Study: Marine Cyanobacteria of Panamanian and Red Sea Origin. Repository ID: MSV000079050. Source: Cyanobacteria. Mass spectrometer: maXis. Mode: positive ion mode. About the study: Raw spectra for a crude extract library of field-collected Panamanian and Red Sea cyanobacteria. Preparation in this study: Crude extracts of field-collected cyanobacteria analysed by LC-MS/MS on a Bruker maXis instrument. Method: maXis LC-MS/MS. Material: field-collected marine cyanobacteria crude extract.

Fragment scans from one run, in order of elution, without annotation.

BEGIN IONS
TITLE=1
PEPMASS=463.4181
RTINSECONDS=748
463.4121 100
461.3108 3
423.3214 3
419.2290 5
417.3315 9
391.1996 5
338.3442 4
256.2632 3
239.1042 4
219.1038 3
179.1072 3
END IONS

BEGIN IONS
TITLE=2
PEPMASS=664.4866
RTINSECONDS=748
664.4767 100
662.4959 17
661.4708 11
553.3530 10
552.3536 19
550.3659 7
510.3435 6
492.3334 7
454.2902 5
441.2307 6
440.2266 9
390.2586 5
380.2083 14
334.2050 11
324.1439 11
316.1841 5
291.2091 5
278.1406 8
260.1263 11
234.1480 8
216.1369 8
214.1218 5
END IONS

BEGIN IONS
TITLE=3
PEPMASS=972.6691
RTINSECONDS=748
972.6590 100
928.6639 14
885.5700 8
816.5485 10
815.5474 24
693.3499 6
675.3383 8
651.3651 9
650.3684 26
649.3716 14
608.2606 8
607.2562 8
591.3677 6
590.3509 10
578.2612 8
563.2620 6
540.2709 6
538.2506 29
537.2502 40
532.3442 8
527.3992 6
469.3241 7
END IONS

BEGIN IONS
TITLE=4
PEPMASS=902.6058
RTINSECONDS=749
902.5947 100
900.5850 30
899.5947 10
846.5448 13
845.5319 15
843.5778 10
842.5743 19
469.3294 7
457.4571 8
456.4537 16
454.4409 11
423.2043 8
406.1815 20
388.1726 6
367.1383 12
349.1302 25
331.1198 15
307.1194 6
305.1396 7
303.1204 13
293.1740 7
223.0738 8
END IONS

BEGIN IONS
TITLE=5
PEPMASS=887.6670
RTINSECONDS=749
887.6572 100
885.7460 7
884.6292 10
776.5518 11
776.5106 6
775.5358 12
769.6483 5
721.5030 6
665.4342 6
663.4019 7
610.2820 6
609.2741 7
586.3386 6
548.3524 6
463.4325 6
431.4529 8
393.1798 6
368.1393 7
356.1433 6
329.0988 5
313.1586 7
172.1290 6
END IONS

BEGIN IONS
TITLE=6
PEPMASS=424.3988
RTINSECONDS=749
424.3950 100
422.3493 9
422.3124 10
422.2157 8
421.2025 11
373.3809 13
365.1964 6
363.3218 6
298.2628 5
288.2788 7
285.2402 11
192.1856 8
186.1270 5
178.1321 7
177.1620 12
165.1636 7
160.1123 5
149.1283 8
144.0781 7
135.1152 6
133.0916 6
120.0794 7
END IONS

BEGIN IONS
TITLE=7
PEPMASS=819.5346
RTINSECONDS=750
819.5240 100
817.5632 17
816.5554 36
761.5212 15
760.5069 8
759.5023 21
756.5355 8
705.4398 6
704.4280 6
648.3702 10
647.3684 6
594.4024 6
367.1424 5
324.1164 8
323.1109 20
305.0993 16
287.0907 9
283.1178 8
278.1058 7
259.0945 10
237.1078 7
122.0971 6
END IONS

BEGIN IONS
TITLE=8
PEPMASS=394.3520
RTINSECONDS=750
394.3463 100
392.1908 7
337.2745 3
322.2586 3
269.1932 3
254.1596 4
253.1509 3
252.1821 3
224.1524 3
149.0256 5
134.0998 6
END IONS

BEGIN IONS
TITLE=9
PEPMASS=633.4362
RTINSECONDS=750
631.5776 100
631.4447 46
630.5817 63
618.6102 30
617.6020 36
616.6010 82
614.5778 24
574.4227 19
557.4194 26
539.3868 23
469.3183 23
442.4818 19
282.2832 33
268.2588 25
265.2733 42
264.2685 100
262.2499 26
252.2763 33
250.2490 20
236.2325 21
146.1188 27
121.1014 19
END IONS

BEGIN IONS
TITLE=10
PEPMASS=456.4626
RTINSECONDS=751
456.4572 100
454.4409 38
274.2524 3
END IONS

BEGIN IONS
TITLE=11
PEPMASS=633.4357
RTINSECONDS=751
633.4269 100
631.5775 27
631.4461 18
630.5799 26
618.6118 14
617.6014 34
616.6027 36
603.4706 8
598.5854 15
541.3809 8
521.3053 7
473.2666 7
409.2324 7
387.2552 7
283.2774 7
282.2756 10
276.2705 8
265.2717 7
264.2672 51
250.2575 10
243.1337 7
236.2339 9
END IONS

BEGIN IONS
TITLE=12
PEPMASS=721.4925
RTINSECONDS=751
719.4742 100
718.4957 35
661.4762 11
659.4619 12
658.4717 11
607.3456 17
606.4153 11
605.3971 10
553.2809 11
547.3301 16
546.3359 11
436.2537 11
364.2372 10
285.0967 29
282.0967 14
267.0881 32
265.0739 21
250.0741 12
249.0753 16
239.0902 13
221.0803 15
219.0613 21
END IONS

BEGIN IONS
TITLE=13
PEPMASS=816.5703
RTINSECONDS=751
814.5581 51
813.5579 33
760.4995 27
759.4987 57
756.5338 16
753.5420 24
704.4340 18
703.4569 17
647.3724 17
644.4151 17
601.4238 24
362.1612 16
333.1730 16
324.1133 26
323.1143 100
305.1034 91
288.0971 21
287.0912 22
277.1085 27
261.1158 15
259.0960 33
231.1009 29
END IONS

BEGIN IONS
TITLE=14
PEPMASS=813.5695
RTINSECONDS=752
811.6014 38
809.5038 37
759.5018 50
756.5389 56
754.5297 73
753.5349 81
753.3592 39
704.4409 44
701.4443 44
699.4697 37
647.3724 40
602.4440 39
588.3625 37
565.3971 39
529.2867 40
362.1626 45
361.1429 43
323.1112 69
305.0974 100
277.1107 39
271.1167 37
243.1337 46
END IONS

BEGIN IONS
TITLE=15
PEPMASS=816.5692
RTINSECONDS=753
814.5528 100
813.5594 62
760.4998 36
759.4991 45
757.5339 32
756.5325 32
754.5391 23
704.4456 23
647.3715 32
587.3599 23
379.1757 21
362.1591 23
323.1122 90
305.1027 76
295.1177 22
287.0882 40
281.1017 24
277.1066 34
259.0951 59
241.0795 27
231.0983 26
213.0884 21
END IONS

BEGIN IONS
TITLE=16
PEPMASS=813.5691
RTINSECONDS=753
813.5599 100
759.4980 16
756.5366 28
755.5366 11
753.5320 34
731.5488 13
705.4547 11
704.4333 12
644.4012 18
641.4398 11
400.2417 12
365.1730 11
362.1589 18
323.1122 40
316.1523 17
305.1000 19
293.1746 16
290.1819 12
281.1079 13
277.1073 16
259.0986 11
231.0999 15
END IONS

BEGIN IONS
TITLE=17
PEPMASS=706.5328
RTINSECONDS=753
704.6901 35
704.5291 64
704.4704 45
703.5695 58
703.5069 90
702.5139 100
694.3582 63
595.4113 36
594.3967 66
487.3264 44
486.8387 81
482.2746 54
436.2704 63
434.8462 37
418.2513 61
352.1394 35
348.6832 53
307.1397 40
306.1331 62
185.1351 34
135.0830 35
93.0751 34
END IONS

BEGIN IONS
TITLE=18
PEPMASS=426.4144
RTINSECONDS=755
426.4106 100
424.3932 15
424.3141 2
411.3897 3
315.2504 4
300.2663 6
289.2113 2
286.2498 4
281.1299 2
203.1275 22
191.1076 3
186.1202 2
185.1179 21
165.0916 20
163.1126 5
163.0740 3
151.1510 3
149.0960 2
145.0969 3
139.1117 8
137.0931 2
121.1009 4
END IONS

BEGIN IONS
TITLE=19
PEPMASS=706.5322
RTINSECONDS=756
706.5247 100
704.6835 9
704.4937 10
703.5210 10
703.4863 19
694.3580 9
607.2539 14
595.3981 15
594.4016 43
548.3950 18
537.2513 10
487.3323 19
486.8316 19
483.2747 11
482.2737 52
438.2826 10
370.1591 10
324.1424 17
306.1365 11
288.1206 15
279.0829 11
262.1413 18
END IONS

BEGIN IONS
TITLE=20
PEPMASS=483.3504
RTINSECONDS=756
483.3481 100
481.4590 27
481.3690 89
481.2614 16
480.4589 30
480.4072 6
480.2188 6
468.4595 6
464.4477 7
460.2526 6
382.3426 5
348.1730 5
301.2197 6
287.1400 5
263.1947 10
230.1558 5
229.1174 7
227.0903 5
204.1033 5
189.0900 5
125.1364 7
120.0798 7
END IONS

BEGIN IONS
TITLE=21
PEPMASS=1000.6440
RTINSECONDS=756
1000.6335 100
998.6771 7
997.6805 6
943.6310 6
942.6367 8
941.6214 9
940.6157 9
885.5392 6
880.5906 8
829.5165 5
542.4446 5
500.2552 6
446.2062 6
445.2007 7
444.1967 6
409.1925 5
408.2236 5
398.1929 9
380.1870 6
370.2014 7
362.1813 9
235.1645 5
END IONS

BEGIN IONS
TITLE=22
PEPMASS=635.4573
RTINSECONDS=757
635.4491 100
633.4337 42
632.4421 5
617.6046 6
616.6021 14
579.3924 4
525.3386 4
524.3239 9
523.3256 26
522.3127 4
521.3063 13
411.2000 5
409.1830 6
310.3487 4
308.2885 4
290.2821 11
282.2775 4
276.2702 5
265.2788 4
264.2684 28
262.2503 4
146.1182 10
END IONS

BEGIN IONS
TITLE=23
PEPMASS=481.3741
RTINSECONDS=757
481.3690 100
479.5474 3
479.4975 2
479.4548 2
479.4030 7
479.2559 3
479.2065 5
478.3078 3
465.4198 2
426.3909 3
382.4005 2
325.3394 3
314.2910 2
277.2549 2
263.1967 4
255.2196 3
226.0873 2
144.0956 3
142.0640 3
120.0821 2
END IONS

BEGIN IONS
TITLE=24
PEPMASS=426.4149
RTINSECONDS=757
426.4101 100
424.3925 20
411.4055 4
365.1966 3
301.2704 2
298.2426 3
288.2667 2
287.2601 4
284.2361 4
274.2554 5
262.2541 4
233.1508 2
222.9135 2
220.8191 2
203.1293 6
191.1788 4
185.1172 4
165.0921 6
147.1076 3
146.0965 3
123.0418 2
111.1216 2
END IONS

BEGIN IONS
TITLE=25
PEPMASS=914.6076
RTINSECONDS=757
914.5994 100
911.6567 8
911.6130 7
856.5924 11
854.5787 18
625.2241 13
469.3278 13
468.4066 7
467.3867 13
456.4574 17
418.1801 12
400.1730 10
390.1896 7
382.1625 9
372.1828 7
360.1761 10
356.1707 6
354.1777 9
336.1691 7
332.1851 7
293.1707 9
217.1052 10
END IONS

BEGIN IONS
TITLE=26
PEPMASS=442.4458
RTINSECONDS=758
440.4262 44
440.3311 83
439.3371 36
427.3924 41
383.2505 65
315.3016 57
302.2797 36
299.2716 42
276.2396 100
243.2207 54
134.0975 47
END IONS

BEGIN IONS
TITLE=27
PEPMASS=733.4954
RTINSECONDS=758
733.4880 100
731.5269 4
730.5251 6
674.4695 4
673.4675 13
622.3655 3
621.3626 4
617.4054 3
562.3463 3
561.3422 7
506.2686 2
505.2774 3
449.2170 3
298.1024 2
297.0971 5
279.0869 18
261.0759 3
251.0918 4
235.0986 7
233.0826 4
217.0871 3
207.1037 5
END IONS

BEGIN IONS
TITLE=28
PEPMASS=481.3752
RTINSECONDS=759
481.3691 100
479.5025 2
479.4066 6
479.2516 3
479.2077 2
478.4946 2
478.4454 2
478.2450 2
394.3224 2
370.3553 1
354.3259 2
329.2977 2
314.3391 2
313.1716 3
263.1960 3
254.2573 2
227.0934 2
226.0900 4
179.1052 2
END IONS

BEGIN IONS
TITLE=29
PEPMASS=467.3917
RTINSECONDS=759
467.3859 100
465.3795 8
465.3093 6
465.2329 29
452.3915 5
288.2069 8
234.1863 6
END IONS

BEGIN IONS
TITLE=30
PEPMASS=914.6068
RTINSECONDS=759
914.5984 100
912.6476 5
911.6146 5
910.6439 5
856.5926 8
855.5768 16
854.5735 14
744.4698 7
742.4614 6
508.3289 5
456.4547 5
419.1835 7
418.1885 11
400.1810 6
383.1573 5
378.1960 6
372.1846 6
360.1802 5
354.1749 5
344.1890 6
326.1765 8
280.1731 5
END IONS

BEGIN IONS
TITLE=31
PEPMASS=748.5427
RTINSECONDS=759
748.5354 100
709.3867 8
689.5156 15
688.5139 24
637.4084 8
636.4085 13
577.3987 7
576.3860 12
554.4016 11
506.3443 8
470.3319 6
464.2604 6
424.3442 6
423.1997 5
396.2788 6
395.2079 5
340.2063 8
246.1021 7
228.0840 14
217.1062 16
212.0626 6
211.0643 5
END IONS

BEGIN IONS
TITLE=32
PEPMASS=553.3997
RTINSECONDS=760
553.3929 100
315.1798 1
314.1841 2
313.1815 19
263.1975 1
END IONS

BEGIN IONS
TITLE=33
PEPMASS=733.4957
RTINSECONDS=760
733.4858 100
731.5302 7
730.5268 8
674.4681 8
673.4666 11
622.3656 4
621.3600 7
562.3426 4
561.3400 8
419.2496 4
297.0993 10
280.0926 3
279.0869 20
261.0762 7
251.0919 7
235.0948 4
233.0818 3
223.0928 3
217.0881 3
208.1007 4
207.1013 8
189.0925 3
END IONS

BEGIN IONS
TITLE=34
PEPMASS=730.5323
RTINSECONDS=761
730.5236 82
728.5047 16
727.5549 13
674.4680 16
673.4673 45
666.5512 16
621.3607 18
617.3966 14
561.3420 34
539.3503 14
409.2238 20
353.1649 26
341.2192 14
297.0976 22
279.0864 100
261.0776 23
251.0905 18
235.1031 18
233.0801 16
217.0906 16
207.1000 26
161.0997 16
END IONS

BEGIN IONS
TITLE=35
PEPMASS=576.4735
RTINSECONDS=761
576.4692 7
574.5292 10
574.4628 33
574.3959 7
573.4000 9
534.4162 8
533.4606 5
533.4105 13
532.4102 60
531.4084 100
346.2190 6
345.2126 10
292.1978 7
291.1981 6
274.1963 5
273.1888 13
271.2318 5
165.0924 8
127.1137 12
123.0080 8
109.1027 15
105.0002 22
END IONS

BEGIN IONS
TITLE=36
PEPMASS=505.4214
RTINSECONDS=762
505.4162 100
503.3854 4
502.4400 2
421.3276 2
420.3257 16
413.7637 5
393.2892 10
392.3840 5
392.3270 3
337.2682 4
336.2736 12
322.2541 7
321.2495 9
309.2041 6
308.2012 19
293.1913 4
280.2028 3
237.1124 4
168.0825 8
113.0800 4
112.0764 11
END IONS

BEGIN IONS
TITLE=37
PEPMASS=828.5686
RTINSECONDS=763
828.5614 100
771.5593 8
770.5534 14
769.5426 9
768.5380 11
718.4515 6
716.4313 6
658.4275 6
656.4220 5
553.2824 7
374.1652 12
334.1660 13
328.1591 6
316.1542 7
302.1725 9
300.1596 8
295.1499 6
295.1178 5
291.1405 5
288.1565 5
282.1512 6
260.1693 7
END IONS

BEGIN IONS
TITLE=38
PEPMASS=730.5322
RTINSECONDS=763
730.5273 58
728.5095 22
674.4712 13
673.4697 69
621.3669 17
618.3983 25
561.3410 32
449.2179 15
297.0973 23
289.1462 12
280.0889 19
279.0883 100
261.0766 35
251.0926 23
239.0921 9
237.0773 9
235.0948 11
233.0826 40
217.0848 10
215.0726 10
207.1020 11
193.0892 10
END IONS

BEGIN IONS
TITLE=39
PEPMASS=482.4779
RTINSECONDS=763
482.4738 100
480.4632 12
480.3902 5
480.2021 5
479.5023 7
479.2516 4
461.3751 3
383.3318 8
382.4053 3
343.1367 4
329.1683 5
300.2737 6
202.1606 3
189.0095 4
END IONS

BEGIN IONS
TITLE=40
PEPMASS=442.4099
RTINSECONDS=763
442.4058 100
440.4011 4
440.3525 8
430.2365 6
407.3613 6
405.3118 4
288.2190 9
274.2188 6
260.2415 5
202.1620 5
159.1142 5
149.1300 4
120.0811 4
END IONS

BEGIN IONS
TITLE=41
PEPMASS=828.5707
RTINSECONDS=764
828.5620 100
771.5585 6
770.5531 18
769.5370 11
768.5406 18
718.4543 8
716.4371 8
658.4261 6
656.4147 8
544.2888 8
374.1609 24
356.1508 7
346.1680 6
334.1664 20
328.1537 10
316.1541 6
302.1760 7
300.1588 6
295.1199 6
288.1582 7
260.1666 5
122.0956 7
END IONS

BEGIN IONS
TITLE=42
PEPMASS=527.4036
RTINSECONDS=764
527.3981 100
525.4181 11
525.3817 7
525.2879 29
524.5264 9
524.4470 8
524.4113 11
484.3279 6
483.3446 5
457.3145 5
456.3110 5
409.2175 5
363.2202 5
345.2654 6
345.2090 30
291.2001 9
273.1889 29
209.9424 5
167.1808 13
163.1486 5
111.1197 5
105.0005 32
END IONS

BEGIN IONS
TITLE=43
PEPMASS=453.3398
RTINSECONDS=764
453.3366 100
451.3722 8
451.2127 8
450.4614 5
450.4095 8
424.3286 7
413.2647 8
383.3036 8
326.2923 9
316.2946 6
300.2659 7
293.9804 6
288.2750 7
284.2308 5
274.2585 10
215.1526 7
203.1640 6
203.0551 7
188.0386 11
187.0369 52
134.0970 6
133.0934 7
END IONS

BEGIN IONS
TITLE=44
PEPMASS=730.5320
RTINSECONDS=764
730.5226 93
728.5109 35
728.0195 12
727.5096 22
674.4637 15
673.4660 46
561.3414 25
477.3215 14
353.1598 13
297.0977 38
294.1307 13
289.1453 16
280.0898 22
279.0883 100
261.0753 24
251.0907 34
233.0815 74
215.0707 16
205.0864 16
189.0905 13
187.0756 13
175.0750 12
END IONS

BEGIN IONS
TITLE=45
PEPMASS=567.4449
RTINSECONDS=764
565.5399 83
565.4783 52
565.4382 56
565.3699 100
565.3389 53
564.5421 63
564.4936 78
564.4183 39
453.3369 98
409.3006 38
366.2850 52
347.3305 39
326.2914 40
310.3158 81
287.2438 100
282.2842 82
203.1741 39
193.0168 39
158.1101 65
129.0774 39
109.0999 37
70.9947 42
END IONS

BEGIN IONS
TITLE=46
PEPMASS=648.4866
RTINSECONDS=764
646.4828 29
645.4489 50
630.6106 35
535.3220 78
518.3489 52
475.3008 34
462.2856 44
424.1930 36
423.1968 40
406.2239 33
378.2256 34
322.1698 43
304.1538 39
287.1443 37
286.1458 65
279.0887 34
276.1649 50
245.1172 35
211.0597 77
193.0515 69
190.1225 100
146.1189 64
END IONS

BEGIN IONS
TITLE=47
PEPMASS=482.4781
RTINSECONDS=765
482.4726 100
480.5181 4
480.4542 23
480.3876 3
480.2004 3
479.4425 3
479.3803 3
479.3206 3
463.4691 3
440.3470 3
438.5010 4
436.3724 3
419.2150 4
384.3335 3
383.3320 13
327.2032 3
314.2874 4
202.1597 4
187.1518 2
148.1130 3
133.0923 3
95.0894 4
END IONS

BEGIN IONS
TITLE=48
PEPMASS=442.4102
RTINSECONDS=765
442.4069 100
439.4239 3
428.3900 6
427.3932 9
414.4154 3
371.3074 6
316.2587 6
286.2522 6
276.2348 4
274.2214 4
260.2394 5
243.1840 5
219.1798 4
216.1720 7
206.1494 4
202.1635 4
191.1810 5
147.1042 4
120.0778 3
106.0632 8
END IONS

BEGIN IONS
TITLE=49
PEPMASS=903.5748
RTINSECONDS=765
903.5717 100
901.6130 9
885.5547 8
848.6494 8
626.2687 16
625.2706 26
607.2557 6
606.2405 6
582.2728 7
566.2437 11
565.2447 19
547.2239 8
539.2531 15
538.2595 34
537.2559 13
523.2812 7
521.2546 8
503.2486 14
367.1924 10
364.1680 6
338.1627 7
318.1662 6
END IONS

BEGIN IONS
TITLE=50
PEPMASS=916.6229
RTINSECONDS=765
916.6115 100
914.5974 45
903.5164 12
857.5864 8
856.5825 13
854.5698 11
804.5069 9
644.2360 6
643.2319 22
642.2294 7
627.2181 7
626.2241 12
625.2203 51
593.1963 15
583.2141 6
378.1900 11
363.1428 8
360.1833 19
342.1722 8
332.1868 8
321.1324 9
314.1759 8
END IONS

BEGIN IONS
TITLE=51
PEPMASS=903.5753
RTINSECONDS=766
903.5633 100
900.6090 6
899.5988 11
886.5530 14
885.5508 7
626.2651 23
625.2661 35
624.2531 6
608.2479 6
607.2547 20
582.2861 8
581.2740 9
566.2471 23
565.2417 43
547.2328 6
539.2610 27
538.2578 28
537.2453 15
521.2539 13
504.2453 14
503.2457 20
493.2147 7
END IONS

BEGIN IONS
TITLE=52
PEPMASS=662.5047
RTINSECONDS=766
662.4952 100
660.6003 6
660.4952 7
660.2369 6
659.6072 7
659.4936 15
658.5246 7
643.6188 9
642.6069 12
599.4744 8
552.3728 8
551.3700 17
550.3734 31
441.2298 5
438.2457 15
420.3047 21
337.1618 16
278.2860 10
223.1450 7
161.1332 8
122.0993 8
107.0854 6
END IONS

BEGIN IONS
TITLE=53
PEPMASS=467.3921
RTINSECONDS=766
465.3721 42
465.2321 100
426.2758 39
369.3920 25
368.3935 47
230.1985 37
END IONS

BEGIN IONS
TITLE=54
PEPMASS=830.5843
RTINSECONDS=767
830.5745 100
828.5588 61
770.5533 12
769.5378 4
768.5353 13
718.4490 5
716.4421 3
710.5319 3
658.4334 6
656.4183 4
575.3519 5
573.3366 4
374.1584 7
355.0625 4
352.1769 6
334.1641 11
332.1517 6
306.1710 7
302.1756 4
295.1184 11
288.1587 7
277.1080 3
END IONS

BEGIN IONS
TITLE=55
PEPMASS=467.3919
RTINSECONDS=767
467.3851 100
465.4293 4
465.3753 7
465.2988 3
465.2279 15
436.7897 4
421.1992 4
391.2011 3
300.2294 3
187.0752 4
133.0682 4
END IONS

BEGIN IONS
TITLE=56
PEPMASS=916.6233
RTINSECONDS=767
916.6107 100
914.7562 9
914.5945 38
903.5260 10
858.6338 8
857.5889 11
856.5886 20
854.5774 8
744.4642 10
643.2313 30
642.2181 17
626.2253 14
625.2190 65
593.1948 11
570.2075 8
565.1962 12
378.1896 14
360.1808 15
342.1675 11
332.1849 15
321.1267 10
303.1185 9
END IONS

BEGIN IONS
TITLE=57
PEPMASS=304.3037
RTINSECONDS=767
304.2997 100
212.2356 9
END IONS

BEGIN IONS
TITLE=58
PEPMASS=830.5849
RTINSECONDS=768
830.5739 100
828.5625 50
773.5067 4
771.5534 7
770.5507 19
769.5404 5
768.5426 5
718.4427 4
712.4702 4
659.4342 4
658.4304 13
656.4111 5
598.4055 5
352.1740 5
335.1682 7
334.1672 16
306.1697 11
295.1169 18
288.1587 9
278.1105 5
277.1079 11
249.1083 7
END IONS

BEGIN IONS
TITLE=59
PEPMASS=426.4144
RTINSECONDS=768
426.4084 100
424.3902 11
411.3502 3
288.2682 2
286.2471 6
284.2374 3
272.2351 3
260.2329 3
256.2019 2
256.1192 2
203.1026 3
179.1047 2
177.0875 4
170.1151 12
165.0938 12
163.1111 2
151.0806 3
149.0970 2
147.1167 2
143.0910 2
135.1210 2
133.0879 3
END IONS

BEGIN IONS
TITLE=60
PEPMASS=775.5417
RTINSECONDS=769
773.7639 23
773.6158 57
773.5190 58
773.4117 23
772.7125 35
772.6187 36
772.5611 38
664.4148 88
663.4043 100
662.4388 27
645.3996 29
604.3818 37
565.4489 45
551.2779 40
533.2889 25
508.2290 35
422.1443 26
351.1164 52
333.1407 34
147.1167 48
146.1159 46
END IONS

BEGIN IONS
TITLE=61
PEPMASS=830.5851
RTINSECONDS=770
830.5763 100
828.5560 20
772.5595 3
771.5536 5
770.5555 11
768.5347 4
718.4505 3
710.5338 4
659.4308 3
658.4304 6
598.4050 4
553.2825 3
546.3035 3
352.1751 5
335.1675 3
334.1665 11
316.1529 4
306.1720 6
295.1170 9
288.1584 3
277.1082 3
270.1494 3
END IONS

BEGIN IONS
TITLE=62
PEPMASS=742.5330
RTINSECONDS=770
742.5242 100
687.4794 21
665.4888 5
635.3803 8
633.4234 6
632.4064 16
631.4050 7
630.3942 24
575.3552 17
553.3727 7
520.2891 6
518.2681 8
493.3508 7
463.2314 12
308.1500 7
269.1025 23
262.1485 7
251.0920 81
244.1273 5
233.0813 14
223.0954 9
205.0871 23
END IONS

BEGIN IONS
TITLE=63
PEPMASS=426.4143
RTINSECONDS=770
426.4087 100
424.3925 16
406.4214 4
324.2871 4
301.2797 3
300.2706 5
286.2527 5
274.2516 4
273.2464 4
230.1974 4
218.9112 3
205.1252 4
177.1647 5
177.0918 4
171.1190 7
170.1170 25
165.0870 9
163.1076 5
146.0953 4
142.0770 3
132.0795 5
107.0719 3
END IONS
